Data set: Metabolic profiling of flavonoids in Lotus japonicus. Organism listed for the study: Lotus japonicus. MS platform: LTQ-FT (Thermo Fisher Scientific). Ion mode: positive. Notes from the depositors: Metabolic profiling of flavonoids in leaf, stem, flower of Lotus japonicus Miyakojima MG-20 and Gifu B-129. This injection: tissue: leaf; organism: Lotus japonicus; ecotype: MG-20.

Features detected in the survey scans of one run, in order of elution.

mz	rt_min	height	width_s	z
304.6405	47.86	1.0e4	15	2
309.9975	47.95	1.8e4	20	-
902.4217	47.95	7.2e3	8	1
649.2865	47.96	1.9e4	10	1
235.1803	47.98	2.6e4	97	-
304.6406	48.00	1.1e4	98	-
271.1844	48.02	6.1e3	7	-
1185.5434	48.03	7.5e3	9	-
1125.6390	48.10	7.5e3	231	-
986.4066	48.10	7.1e3	12	1
308.0005	48.12	2.0e4	25	1
825.2595	48.19	7.1e3	9	-
860.2963	48.22	6.9e3	7	1
309.9975	48.24	1.9e4	11	-
663.3020	48.26	1.2e4	9	1
805.2910	48.26	8.5e3	8	1
1128.3895	48.26	7.7e3	15	-
311.9946	48.26	7.0e3	31	-
878.4222	48.27	8.9e3	9	1
539.1159	48.29	6.4e3	9	-
517.1248	48.29	6.2e3	10	-
308.0004	48.31	1.8e4	9	-
840.3276	48.31	6.4e3	9	-
249.2059	48.34	1.8e4	24	-
786.4112	48.36	1.0e4	10	1
791.3664	48.39	1.1e4	10	1
304.6420	48.39	7.8e3	18	2
631.2758	48.45	1.3e4	10	1
405.4587	48.47	7.8e3	156	-
821.9069	48.47	7.7e3	28	-
665.2814	48.47	6.9e3	20	1
308.0005	48.50	2.1e4	20	-
249.2058	48.50	1.7e4	11	-
405.2078	48.62	9.6e3	107	-
309.9975	48.64	1.8e4	15	-
249.2058	48.66	1.8e4	10	-
311.9946	48.66	6.9e3	19	-
541.2812	48.67	6.2e3	9	-
831.4576	48.69	6.9e3	9	1
476.2488	48.71	7.3e3	11	1
308.0005	48.76	2.1e4	15	-
309.9974	48.81	1.7e4	9	1
754.3487	48.81	8.3e3	8	-
249.2058	48.83	1.7e4	8	-
304.6421	48.83	7.2e3	8	-
867.3652	48.85	6.5e3	10	1
649.2864	48.86	1.3e4	12	1
932.3170	48.88	1.1e4	11	1
235.1803	49.00	2.5e4	13	1
988.4221	49.03	1.5e4	11	1
364.6437	49.05	1.4e4	10	2
743.2443	49.05	1.0e4	11	-
752.3332	49.05	8.6e3	10	1
558.2907	49.07	2.3e4	9	1
408.2380	49.07	2.0e4	9	1
356.1580	49.07	1.6e4	9	2
328.1753	49.07	1.2e4	9	-
353.6803	49.07	1.1e4	9	2
993.3774	49.07	8.6e3	10	-
709.3062	49.07	8.2e3	7	2
356.1543	49.07	7.3e3	9	2
378.0299	49.07	6.1e3	27	-
734.2966	49.08	1.5e4	10	1
756.2414	49.08	9.5e3	8	1
815.9907	49.08	8.3e3	10	-
405.2102	49.08	7.0e3	21	-
390.2273	49.08	6.1e3	9	-
540.2801	49.10	1.3e4	9	-
631.2758	49.10	1.3e4	13	1
249.2058	49.12	1.9e4	4	-
304.6420	49.12	6.9e3	18	-
503.1547	49.15	1.7e4	11	1
485.1441	49.17	1.4e4	10	1
309.9976	49.18	2.2e4	44	-
1118.7211	49.18	1.2e4	639	-
932.3172	49.18	7.0e3	11	1
235.1803	49.22	2.5e4	12	-
986.4067	49.25	2.0e4	11	1
991.3622	49.25	9.7e3	9	1
969.3798	49.25	7.0e3	11	1
989.8253	49.27	6.2e3	18	-
249.2059	49.29	2.1e4	13	-
1092.9192	49.29	6.9e3	8	-
311.9945	49.30	7.2e3	9	-
1235.4683	49.32	6.4e3	9	-
1136.6350	49.34	8.4e3	22	-
235.1803	49.35	2.5e4	10	-
1121.8681	49.35	1.1e4	7	-
1051.8772	49.35	1.0e4	38	-
935.2809	49.35	9.7e3	6	-
1121.7339	49.35	9.4e3	20	-
1122.0690	49.35	8.1e3	22	-
1050.0041	49.37	7.2e3	5	-
935.0034	49.40	8.2e3	10	-
561.8394	49.42	1.9e4	322	-
1050.1280	49.42	9.6e3	7	-
1127.6894	49.42	8.0e3	8	-
1121.8055	49.42	7.8e3	16	-
695.2047	49.42	7.1e3	12	-
316.6463	49.44	1.4e4	12	2
316.6435	49.44	7.0e3	14	-
988.4153	49.46	1.5e4	4	-
1120.2050	49.46	7.1e3	10	-
405.4598	49.46	6.7e3	5	-
674.1304	49.46	6.5e3	32	-
249.2059	49.47	2.1e4	10	1
1051.7523	49.47	8.2e3	14	-
934.4846	49.47	7.9e3	8	1
1120.0688	49.47	7.6e3	12	-
1401.3226	49.47	7.4e3	10	-
1139.6502	49.47	6.4e3	51	1
1121.9355	49.49	1.2e4	11	-
1202.0008	49.49	1.1e4	6	-
990.2384	49.49	8.7e3	12	-
989.8854	49.49	7.7e3	4	-
990.1211	49.49	7.4e3	15	-
562.3412	49.50	1.2e4	113	-
1291.4936	49.50	9.0e3	12	-
1051.5647	49.50	8.7e3	10	-
1050.1902	49.50	8.0e3	10	-
988.1202	49.50	6.8e3	20	-
1199.7873	49.50	6.1e3	16	-
609.2672	49.52	1.6e4	141	1
1050.0647	49.52	1.1e4	8	-
1051.8155	49.52	9.6e3	26	-
379.0384	49.52	8.1e3	61	-
1119.6665	49.52	6.5e3	21	-
1232.8853	49.52	6.2e3	11	-
235.1802	49.54	2.3e4	4	-
1141.7075	49.54	1.1e4	12	-
1119.9366	49.54	9.6e3	8	-
988.4744	49.54	9.0e3	20	-
1202.1433	49.54	7.3e3	10	-
935.1145	49.54	7.1e3	10	-
308.0005	49.56	2.1e4	44	-
989.9440	49.56	9.4e3	14	-
988.3558	49.56	8.2e3	18	-
933.6701	49.56	6.4e3	17	-
1185.6210	49.56	6.2e3	9	-
1121.8686	49.57	9.4e3	15	-
1051.9405	49.57	8.4e3	11	-
1119.8031	49.57	6.6e3	18	3
1141.6756	49.57	6.2e3	7	-
988.2976	49.59	1.2e4	10	-
304.6409	49.59	9.5e3	20	2
1049.9397	49.59	9.0e3	7	-
311.9946	49.59	7.7e3	35	-
1045.5205	49.61	2.3e4	10	1
1126.6860	49.61	1.4e4	325	1
1120.0013	49.61	1.2e4	21	-
649.2865	49.61	1.2e4	27	1
1050.0025	49.62	1.1e4	8	-
1051.6913	49.62	7.3e3	12	2
1122.0030	49.66	7.4e3	25	-
309.9975	49.67	2.0e4	12	-
988.1801	49.67	1.0e4	9	-
376.0333	49.69	6.5e3	80	-
712.3145	49.73	6.7e3	8	-
1050.1267	49.73	6.3e3	12	-
1319.4845	49.76	1.2e4	11	-
535.1808	49.76	1.1e4	11	-
711.1950	49.76	9.5e3	11	1
773.1261	49.78	1.8e4	12	1
1438.4434	49.78	1.5e4	7	1
749.1590	49.78	1.2e4	8	-
932.3175	49.78	7.6e3	11	-
395.5969	49.78	6.8e3	8	-
364.1202	49.79	2.3e4	10	2
765.1319	49.79	2.3e4	11	1
693.2022	49.79	1.2e4	7	1
364.1165	49.79	9.5e3	10	2
755.1765	49.79	9.1e3	10	1
517.1703	49.79	8.3e3	10	-
1166.0181	49.79	8.0e3	11	2
366.5980	49.79	7.6e3	11	2
777.1211	49.79	6.8e3	9	-
364.1222	49.81	1.4e4	10	2
675.1915	49.81	1.3e4	12	1
1320.4883	49.81	1.2e4	10	1
1443.3977	49.81	9.1e3	8	1
764.1249	49.81	7.0e3	7	-
499.1597	49.81	7.0e3	10	-
355.6071	49.81	6.9e3	10	-
308.0005	49.83	2.0e4	12	-
1031.5043	49.84	1.7e4	9	1
1119.8693	49.84	1.1e4	4	-
546.2179	49.84	6.9e3	13	-
1165.5165	49.84	6.1e3	10	-
1202.2162	49.84	6.1e3	12	-
309.9976	49.86	1.9e4	15	-
1051.6898	49.86	7.2e3	5	-
989.9441	49.86	6.1e3	11	-
834.4320	49.89	9.2e3	10	1
376.0333	49.89	6.2e3	12	-
846.4691	49.91	1.2e4	8	1
235.1803	49.93	2.5e4	6	-
249.2059	49.93	1.8e4	19	-
851.4242	49.93	7.7e3	9	-
821.4051	49.93	7.4e3	14	-
917.4581	49.98	2.5e4	5	1
